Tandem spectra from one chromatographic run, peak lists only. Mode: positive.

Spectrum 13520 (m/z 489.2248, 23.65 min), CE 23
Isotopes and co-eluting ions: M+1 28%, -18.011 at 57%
strong (>30%): 489.2245
medium (5-30%): 56.9897 104.0900 152.1721 243.9919 277.6985 377.2182 400.9870 461.2418

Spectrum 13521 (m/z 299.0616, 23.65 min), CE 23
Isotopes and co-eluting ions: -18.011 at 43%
strong (>30%): 76.0443 238.7505 299.0627

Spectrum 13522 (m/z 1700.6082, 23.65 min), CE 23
strong (>30%): 154.0953 229.7000 454.0665 467.1924 821.1415 1258.8342

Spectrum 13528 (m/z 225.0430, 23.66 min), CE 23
strong (>30%): 68.7468 73.6365 73.6855 78.6277 85.6898 87.6292 118.5853 136.4800 167.4997 197.5492 225.0430

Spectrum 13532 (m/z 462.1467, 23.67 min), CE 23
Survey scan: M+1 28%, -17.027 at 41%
strong (>30%): 203.0853
medium (5-30%): 129.9871 238.2848 250.7202 279.9030 366.2694 401.1938 405.9974 431.8427

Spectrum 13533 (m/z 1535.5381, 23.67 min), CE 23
strong (>30%): 301.1269 323.9980 563.3699 923.9365 1389.6802

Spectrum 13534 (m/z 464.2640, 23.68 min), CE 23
strong (>30%): 136.8292 150.0678 279.2808 305.8469 306.6793 353.0927 396.9525

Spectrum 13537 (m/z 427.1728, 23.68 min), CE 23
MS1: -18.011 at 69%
strong (>30%): 427.1723
medium (5-30%): 108.9172 172.1534 412.7285

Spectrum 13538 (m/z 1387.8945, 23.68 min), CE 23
strong (>30%): 183.9113 237.9420 278.6988 317.3626 877.5939

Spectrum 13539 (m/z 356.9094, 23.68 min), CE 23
strong (>30%): 54.0351 55.0273 90.8586

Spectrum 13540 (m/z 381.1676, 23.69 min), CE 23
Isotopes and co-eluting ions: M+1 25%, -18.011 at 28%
strong (>30%): 126.9111 171.9076 215.9550 272.9402 335.6560 337.2217

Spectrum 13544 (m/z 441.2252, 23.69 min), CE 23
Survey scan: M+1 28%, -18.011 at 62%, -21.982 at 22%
strong (>30%): 441.2246
weak (<5%): 67.0230 69.9357 162.0757 292.9466 376.0880 380.7202

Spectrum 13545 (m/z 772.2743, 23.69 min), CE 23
strong (>30%): 107.9669 107.9722 160.8517 194.9000 263.8018 369.1251 370.1198 620.1067

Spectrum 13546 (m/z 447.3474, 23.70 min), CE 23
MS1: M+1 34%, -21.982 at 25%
strong (>30%): 53.0576 97.9451 150.1229 338.6912 353.1817

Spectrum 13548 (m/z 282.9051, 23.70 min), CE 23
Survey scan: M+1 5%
strong (>30%): 69.9992 72.9279 123.8309 125.9958 126.0017

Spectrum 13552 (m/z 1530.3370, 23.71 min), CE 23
strong (>30%): 166.5156 191.2731 254.9676 308.6302 814.8776 878.7156 1450.9557

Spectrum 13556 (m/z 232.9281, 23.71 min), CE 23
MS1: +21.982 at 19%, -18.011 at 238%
strong (>30%): 59.0184 81.0093 96.9952 214.9177 232.9280

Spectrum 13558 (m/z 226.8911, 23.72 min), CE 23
strong (>30%): 93.0943 138.0157 138.0756 226.8910

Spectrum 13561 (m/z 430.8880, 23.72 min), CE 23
strong (>30%): 160.1726 160.9611 175.0020 233.0545 360.0280 361.0261
medium (5-30%): 186.9128

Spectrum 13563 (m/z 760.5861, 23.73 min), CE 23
strong (>30%): 281.0507 299.0620 300.0630 301.0594 355.0700 361.0266 417.0356 429.0893 430.0883 431.0872 505.1047
medium (5-30%): 80.9480 88.9783 149.0451 167.0555 184.0739 221.0853 239.0956 282.0529 283.0483 356.0711 357.0685 359.0297 415.0370 416.0367 432.0875 503.1076 504.1094

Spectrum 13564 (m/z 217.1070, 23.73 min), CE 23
strong (>30%): 217.1065
medium (5-30%): 94.0681 122.8436 155.0706 202.8930

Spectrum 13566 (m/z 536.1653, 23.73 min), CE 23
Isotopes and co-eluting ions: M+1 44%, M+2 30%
strong (>30%): 299.0618 415.0372 503.1075
medium (5-30%): 126.0112 239.0945 239.8763 281.0511 303.3693 331.0427 363.0690 489.1621 516.1166

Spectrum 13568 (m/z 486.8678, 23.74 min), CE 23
strong (>30%): 93.0210 108.9126 111.0771 181.7886 231.8638 248.0627 368.8750

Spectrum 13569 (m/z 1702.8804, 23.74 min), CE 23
strong (>30%): 161.0370 182.9405 187.3752 422.5727 664.5453 1218.9471 1504.1986 1559.5051

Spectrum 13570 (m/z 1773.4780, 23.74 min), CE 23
strong (>30%): 155.8929 211.1387 228.4836 258.0679 304.1075 365.7512 407.2026 618.2823 715.9264 1461.4791 1713.7645

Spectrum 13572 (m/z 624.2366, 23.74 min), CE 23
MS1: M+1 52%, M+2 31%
strong (>30%): 87.0493 295.1039 342.8958 485.0375 521.7264 538.0395 563.1224

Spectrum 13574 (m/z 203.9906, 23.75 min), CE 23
strong (>30%): 203.9904
medium (5-30%): 74.0364 76.9406

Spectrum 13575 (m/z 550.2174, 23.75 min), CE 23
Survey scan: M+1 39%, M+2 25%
strong (>30%): 69.0378 127.0633 191.9239 226.1091 270.8815 323.1621 351.9386 415.0557 483.0250

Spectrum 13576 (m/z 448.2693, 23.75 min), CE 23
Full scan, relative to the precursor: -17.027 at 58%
strong (>30%): 50.2465 61.3489 67.7383 73.8329 100.3004 102.1643 103.5455 106.0365 261.6138 323.4325 336.4759

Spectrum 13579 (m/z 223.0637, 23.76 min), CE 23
strong (>30%): 223.0633
medium (5-30%): 101.0549 160.9141

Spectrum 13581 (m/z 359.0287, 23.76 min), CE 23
strong (>30%): 203.0851
medium (5-30%): 101.8819 112.8659 139.9009 160.0348

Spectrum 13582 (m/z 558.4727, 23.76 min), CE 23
strong (>30%): 59.9158 63.8881 79.0387 167.1734 259.8570 300.9159 341.6937 416.1388 472.0740 533.6447

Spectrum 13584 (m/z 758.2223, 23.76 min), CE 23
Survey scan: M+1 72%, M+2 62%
strong (>30%): 281.0512 299.0614 355.0694 359.0281 415.0355 429.0881 503.1068
medium (5-30%): 149.0450 167.0557 221.0849 225.0429 239.0951 295.1036 341.0175 758.2257
weak (<5%): 80.9446 80.9478 182.0560 369.1220 537.4187 708.3511

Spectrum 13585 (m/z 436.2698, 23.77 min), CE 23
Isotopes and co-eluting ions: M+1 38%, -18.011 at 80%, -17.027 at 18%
strong (>30%): 179.0889 293.3677 392.9431 406.9122

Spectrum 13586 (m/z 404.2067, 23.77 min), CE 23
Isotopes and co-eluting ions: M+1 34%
strong (>30%): 64.5764 67.2949 72.3146 77.3023 79.8530 128.7189 139.7191 206.7486

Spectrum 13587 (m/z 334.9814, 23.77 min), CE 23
strong (>30%): 50.9089 50.9106 58.0253 69.0099 79.9862 205.0240

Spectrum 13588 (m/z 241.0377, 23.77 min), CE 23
strong (>30%): 71.9692 98.8656 103.9599

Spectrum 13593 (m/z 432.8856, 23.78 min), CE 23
strong (>30%): 56.9115 77.0955 119.0525 122.9023 130.8554 187.8631 387.3925

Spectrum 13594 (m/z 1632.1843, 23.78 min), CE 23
strong (>30%): 181.8833 202.0657 271.5572 341.4598 383.0737 396.2183 763.6984 781.3445 872.3696 887.1852 947.8855 1089.9091 1624.8652

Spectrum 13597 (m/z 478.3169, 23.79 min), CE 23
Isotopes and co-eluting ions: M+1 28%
strong (>30%): 61.8903 83.0702 189.0102 248.7186 434.7381

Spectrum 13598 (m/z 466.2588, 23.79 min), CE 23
strong (>30%): 50.4962 51.3622 55.1086 98.5400 101.1914 117.5721 162.5331 180.2651 201.7868 225.0554 427.9229

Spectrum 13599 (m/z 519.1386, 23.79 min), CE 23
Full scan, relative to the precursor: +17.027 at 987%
strong (>30%): 56.8986 130.8680 155.8119 156.0087 168.2082 225.0050 274.9034 292.0540 299.0625 360.8132 482.0014

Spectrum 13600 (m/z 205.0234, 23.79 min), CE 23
strong (>30%): 205.0232
medium (5-30%): 88.9782 107.9797

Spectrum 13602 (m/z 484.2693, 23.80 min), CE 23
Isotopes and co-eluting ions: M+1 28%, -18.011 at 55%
strong (>30%): 59.0895 146.0855 295.7015 484.2764

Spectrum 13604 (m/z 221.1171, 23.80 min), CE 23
strong (>30%): 90.9766 221.1171
medium (5-30%): 88.0713 158.9526 159.0830 171.0668 215.0887

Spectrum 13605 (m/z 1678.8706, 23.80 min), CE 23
strong (>30%): 582.0549 583.8625 992.8244 1175.2196

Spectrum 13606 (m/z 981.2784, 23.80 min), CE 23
strong (>30%): 141.9419 146.1349 185.9516 196.1670 457.1774 469.5472

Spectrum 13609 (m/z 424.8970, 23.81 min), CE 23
strong (>30%): 55.9866 57.0138 62.0476 193.1143 332.7430 336.6957 396.3733

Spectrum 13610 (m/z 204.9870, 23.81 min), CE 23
strong (>30%): 204.9872
medium (5-30%): 60.9741 88.9783

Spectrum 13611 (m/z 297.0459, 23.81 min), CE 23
strong (>30%): 92.0274 215.7757 215.9627 297.0466

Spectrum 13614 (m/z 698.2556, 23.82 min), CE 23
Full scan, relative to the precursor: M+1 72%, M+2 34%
strong (>30%): 106.9369 137.1295 212.1584 221.0837 239.0952 295.1030 369.1225 369.8764

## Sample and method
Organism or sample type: Homo sapiens
MS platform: Thermo Orbitrap Exploris 240
Sample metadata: material: cultured fibroblast cells; strain: HFF-hTERT fibroblasts; treatment: mock infection; time: 72 hours post infection; chromatography: Reversed phase; Phenomenex Kinetex C18 (100 x 2.1mm,2.6um)
Project: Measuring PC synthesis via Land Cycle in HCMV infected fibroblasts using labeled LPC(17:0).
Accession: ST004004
